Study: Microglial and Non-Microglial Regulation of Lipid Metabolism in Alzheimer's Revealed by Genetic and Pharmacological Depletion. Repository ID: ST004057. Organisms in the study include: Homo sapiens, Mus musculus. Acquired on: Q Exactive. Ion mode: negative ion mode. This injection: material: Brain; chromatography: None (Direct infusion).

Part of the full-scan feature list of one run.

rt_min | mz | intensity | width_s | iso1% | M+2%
3.10 | 748.523 | 2.8e5 | 30 | - | -
3.10 | 787.525 | 1.8e5 | 15 | - | -
3.10 | 576.951 | 9.8e4 | 7 | - | -
3.10 | 876.932 | 6.7e4 | 12 | - | -
3.10 | 866.515 | 6.7e4 | 9 | - | -
3.10 | 625.941 | 6.1e4 | 7 | - | -
3.10 | 845.606 | 5.9e4 | 7 | - | -
3.10 | 532.296 | 5.8e4 | 18 | - | -
3.10 | 760.413 | 5.7e4 | 33 | - | -
3.10 | 877.623 | 5.6e4 | 10 | - | -
3.10 | 558.330 | 5.5e4 | 15 | - | -
3.10 | 718.533 | 4.9e4 | 5 | - | -
3.10 | 918.925 | 4.7e4 | 14 | - | -
3.10 | 895.577 | 4.7e4 | 14 | - | -
3.10 | 793.553 | 7.2e4 | 8 | - | -
3.10 | 850.567 | 6.2e4 | 30 | - | -
3.10 | 790.416 | 5.4e4 | 32 | - | -
3.10 | 858.654 | 5.0e4 | 17 | - | -
3.10 | 676.945 | 4.7e4 | 11 | - | -
3.11 | 834.575 | 4.7e4 | 30 | - | -
3.11 | 844.483 | 4.3e4 | 6 | - | -
3.11 | 655.504 | 4.3e4 | 3 | - | -
3.12 | 737.393 | 1.1e5 | 26 | - | -
3.12 | 794.598 | 8.0e4 | 25 | - | -
3.12 | 626.947 | 6.6e4 | 13 | - | -
3.12 | 864.565 | 6.0e4 | 15 | - | -
3.12 | 878.518 | 6.0e4 | 29 | - | -
3.12 | 953.835 | 4.6e4 | 7 | - | -
3.13 | 810.539 | 6.4e4 | 9 | - | -
3.13 | 821.465 | 4.6e4 | 13 | - | -
3.17 | 772.581 | 5.7e4 | 28 | - | -
3.17 | 856.517 | 4.8e4 | 9 | - | -
3.19 | 876.931 | 5.7e4 | 19 | - | -
3.19 | 686.950 | 4.5e4 | 6 | - | -
3.21 | 619.285 | 4.9e4 | 14 | - | -
3.23 | 798.555 | 2.3e5 | 8 | - | -
3.24 | 752.555 | 6.4e4 | 13 | - | -
3.24 | 724.429 | 8.6e4 | 25 | - | -
3.24 | 715.566 | 4.7e4 | 3 | - | -
3.24 | 746.557 | 4.6e4 | 6 | - | -
3.24 | 848.516 | 4.6e4 | 5 | - | -
3.26 | 925.921 | 5.9e4 | 13 | - | -
3.27 | 795.530 | 6.5e4 | 5 | - | -
3.28 | 748.523 | 2.6e5 | 23 | - | -
3.28 | 670.939 | 5.0e4 | 5 | - | -
3.28 | 759.936 | 4.7e4 | 10 | - | -
3.28 | 856.496 | 4.6e4 | 3 | - | -
3.28 | 919.595 | 4.4e4 | 5 | - | -
3.28 | 579.445 | 4.4e4 | 37 | - | -
3.29 | 676.945 | 5.4e4 | 7 | - | -
3.29 | 858.923 | 5.4e4 | 15 | - | -
3.29 | 801.481 | 5.3e4 | 50 | - | -
3.29 | 631.485 | 5.0e4 | 25 | - | -
3.29 | 776.938 | 5.0e4 | 32 | - | -
3.29 | 944.506 | 4.7e4 | 21 | - | -
3.29 | 845.606 | 4.6e4 | 12 | - | -
3.30 | 798.555 | 2.1e5 | 14 | - | -
3.30 | 975.917 | 5.1e4 | 7 | - | -
3.30 | 538.956 | 4.7e4 | 6 | - | -
3.30 | 625.941 | 4.6e4 | 6 | - | -
3.30 | 806.499 | 4.4e4 | 11 | - | -
3.30 | 793.555 | 6.6e4 | 7 | - | -
3.30 | 626.948 | 5.5e4 | 5 | - | -
3.30 | 800.561 | 4.6e4 | 8 | - | -
3.32 | 855.519 | 5.3e4 | 9 | 86 | -
3.34 | 908.920 | 6.3e4 | 11 | - | -
3.35 | 850.519 | 7.4e4 | 22 | - | -
3.35 | 715.563 | 5.4e4 | 4 | - | -
3.35 | 702.541 | 4.5e4 | 27 | - | -
3.36 | 793.554 | 6.7e4 | 11 | - | -
3.36 | 946.577 | 4.9e4 | 8 | - | -
3.37 | 821.466 | 4.5e4 | 11 | - | -
3.38 | 709.940 | 6.5e4 | 13 | - | -
3.39 | 726.942 | 5.6e4 | 13 | - | -
3.39 | 746.557 | 4.9e4 | 8 | - | -
3.39 | 785.486 | 4.4e4 | 12 | - | -
3.41 | 625.941 | 4.9e4 | 9 | - | -
3.45 | 872.634 | 5.0e4 | 53 | - | -
3.45 | 560.400 | 4.6e4 | 6 | - | -
3.46 | 786.522 | 3.8e5 | 37 | - | -
3.46 | 795.530 | 6.9e4 | 7 | - | -
3.46 | 751.425 | 4.8e4 | 34 | - | -
3.46 | 790.416 | 4.7e4 | 12 | - | -
3.46 | 805.471 | 4.3e4 | 7 | - | -
3.48 | 752.556 | 6.0e4 | 13 | 63 | -
3.48 | 524.296 | 5.3e4 | 19 | - | -
3.48 | 558.330 | 5.1e4 | 40 | - | -
3.48 | 877.528 | 5.1e4 | 5 | - | -
3.48 | 689.481 | 5.0e4 | 23 | - | -
3.50 | 754.493 | 5.5e4 | 24 | - | -
3.50 | 780.408 | 4.6e4 | 9 | - | -
3.51 | 626.948 | 5.3e4 | 5 | - | -
3.51 | 858.654 | 6.2e4 | 14 | - | -
3.55 | 992.918 | 1.0e5 | 31 | - | -
3.55 | 747.432 | 4.4e4 | 7 | - | -
3.56 | 838.633 | 1.0e5 | 8 | - | -
3.56 | 946.577 | 6.6e4 | 11 | - | -
3.56 | 718.530 | 5.0e4 | 30 | - | -
3.57 | 934.938 | 1.2e5 | 14 | - | -
3.57 | 820.602 | 6.0e4 | 4 | - | -
3.57 | 759.936 | 5.0e4 | 9 | - | -
3.57 | 855.520 | 4.8e4 | 12 | - | -
3.57 | 800.562 | 4.8e4 | 25 | - | -
3.57 | 759.469 | 4.7e4 | 28 | - | -
3.57 | 818.579 | 4.4e4 | 22 | - | -
3.57 | 833.502 | 4.4e4 | 3 | - | -
3.57 | 850.507 | 4.3e4 | 6 | - | -
3.58 | 987.836 | 2.1e5 | 111 | - | -
3.58 | 780.512 | 1.3e5 | 12 | - | -
3.58 | 786.927 | 6.1e4 | 11 | - | -
3.58 | 834.575 | 5.1e4 | 10 | - | -
3.58 | 730.562 | 4.6e4 | 19 | - | -
3.58 | 870.618 | 4.4e4 | 19 | - | -
3.58 | 910.548 | 5.5e4 | 61 | - | -
3.59 | 968.939 | 1.4e5 | 12 | - | -
3.59 | 686.950 | 5.0e4 | 16 | - | -
3.60 | 952.831 | 2.9e5 | 78 | - | -
3.60 | 886.840 | 2.8e5 | 12 | - | -
3.60 | 954.923 | 2.6e5 | 28 | - | -
3.60 | 920.842 | 2.4e5 | 71 | - | -
3.60 | 754.937 | 2.1e5 | 29 | - | -
3.60 | 581.431 | 1.1e5 | 29 | 32 | -
3.60 | 936.915 | 7.1e4 | 25 | - | -
3.60 | 860.937 | 6.7e4 | 28 | - | -
3.60 | 975.917 | 6.2e4 | 7 | - | -
3.60 | 538.956 | 5.9e4 | 12 | - | -
3.60 | 925.921 | 5.3e4 | 6 | - | -
3.60 | 821.932 | 5.2e4 | 9 | - | -
3.61 | 558.403 | 9.5e4 | 3 | - | -
3.62 | 542.371 | 7.4e4 | 8 | - | -
3.64 | 908.636 | 6.2e4 | 30 | - | -
3.64 | 898.505 | 5.5e4 | 23 | - | -
3.64 | 805.471 | 4.9e4 | 14 | - | -
3.64 | 776.477 | 4.6e4 | 3 | - | -
3.65 | 830.624 | 5.5e4 | 7 | - | -
3.65 | 895.483 | 5.3e4 | 25 | - | -
3.65 | 776.939 | 4.5e4 | 15 | - | -
3.65 | 506.322 | 4.4e4 | 6 | - | -
3.65 | 852.934 | 6.5e4 | 43 | - | -
3.65 | 819.547 | 5.6e4 | 8 | - | -
3.65 | 545.318 | 5.1e4 | 7 | - | -
3.65 | 880.604 | 5.0e4 | 3 | - | -
3.65 | 785.486 | 4.9e4 | 14 | - | -
3.65 | 877.528 | 4.7e4 | 19 | - | -
3.65 | 988.924 | 4.5e4 | 11 | - | -
3.65 | 820.602 | 4.4e4 | 8 | - | -
3.66 | 509.953 | 1.3e5 | 7 | - | -
3.66 | 822.537 | 1.2e5 | 4 | - | -
3.66 | 795.530 | 6.2e4 | 5 | - | -
3.66 | 626.948 | 6.1e4 | 9 | - | -
3.66 | 898.485 | 6.0e4 | 30 | - | -
3.66 | 944.506 | 5.5e4 | 5 | - | -
3.66 | 586.957 | 5.3e4 | 41 | - | -
3.66 | 887.844 | 4.4e4 | 11 | - | -
3.69 | 886.919 | 1.1e5 | 21 | - | -
3.70 | 755.941 | 4.4e4 | 8 | - | -
3.71 | 760.413 | 5.2e4 | 11 | - | -
3.74 | 560.400 | 8.0e4 | 6 | - | -
3.77 | 958.916 | 7.3e4 | 5 | - | -
3.78 | 866.516 | 5.0e4 | 4 | - | -
3.79 | 798.556 | 2.9e5 | 5 | - | -
3.79 | 748.523 | 2.9e5 | 5 | - | -
3.79 | 742.936 | 1.6e5 | 2 | - | -
3.79 | 970.916 | 1.1e5 | 28 | - | -
3.79 | 892.925 | 1.1e5 | 3 | - | -
3.79 | 509.953 | 1.1e5 | 5 | - | -
3.79 | 875.924 | 9.3e4 | 7 | - | -
3.79 | 880.605 | 6.9e4 | 9 | - | -
3.79 | 759.936 | 6.8e4 | 7 | - | -
3.79 | 552.955 | 5.3e4 | 12 | - | -
3.79 | 726.942 | 5.3e4 | 32 | - | -
3.79 | 807.569 | 5.2e4 | 13 | - | -
3.79 | 524.296 | 5.1e4 | 7 | - | -
3.79 | 792.565 | 4.8e4 | 4 | - | -
3.79 | 850.517 | 4.7e4 | 9 | - | -
3.79 | 946.577 | 4.7e4 | 13 | - | -
3.79 | 833.502 | 4.7e4 | 4 | - | -
3.79 | 874.649 | 4.6e4 | 7 | - | -
3.79 | 818.605 | 4.6e4 | 4 | - | -
3.79 | 643.444 | 4.5e4 | 4 | - | -
3.80 | 527.444 | 9.7e4 | 59 | - | -
3.82 | 718.533 | 5.6e4 | 7 | - | -
3.82 | 670.939 | 5.3e4 | 6 | - | -
3.82 | 808.927 | 4.8e4 | 12 | - | -
3.82 | 510.377 | 4.6e4 | 12 | - | -
3.84 | 870.924 | 1.1e5 | 28 | - | -
3.84 | 852.934 | 5.9e4 | 10 | - | -
3.84 | 560.400 | 5.5e4 | 9 | - | -
3.84 | 586.957 | 4.3e4 | 10 | - | -
3.85 | 810.539 | 4.5e4 | 9 | - | -
3.86 | 776.546 | 9.3e4 | 13 | - | -
3.86 | 975.917 | 5.0e4 | 4 | - | -
3.88 | 819.547 | 5.8e4 | 12 | - | -
3.88 | 538.956 | 4.4e4 | 6 | - | -
3.89 | 793.554 | 5.6e4 | 8 | - | -
3.92 | 792.564 | 5.1e4 | 7 | - | -
3.92 | 760.945 | 4.8e4 | 6 | - | -
3.97 | 781.512 | 4.4e4 | 14 | - | -
3.98 | 652.949 | 5.4e4 | 25 | - | -
3.99 | 792.933 | 1.2e5 | 4 | - | -
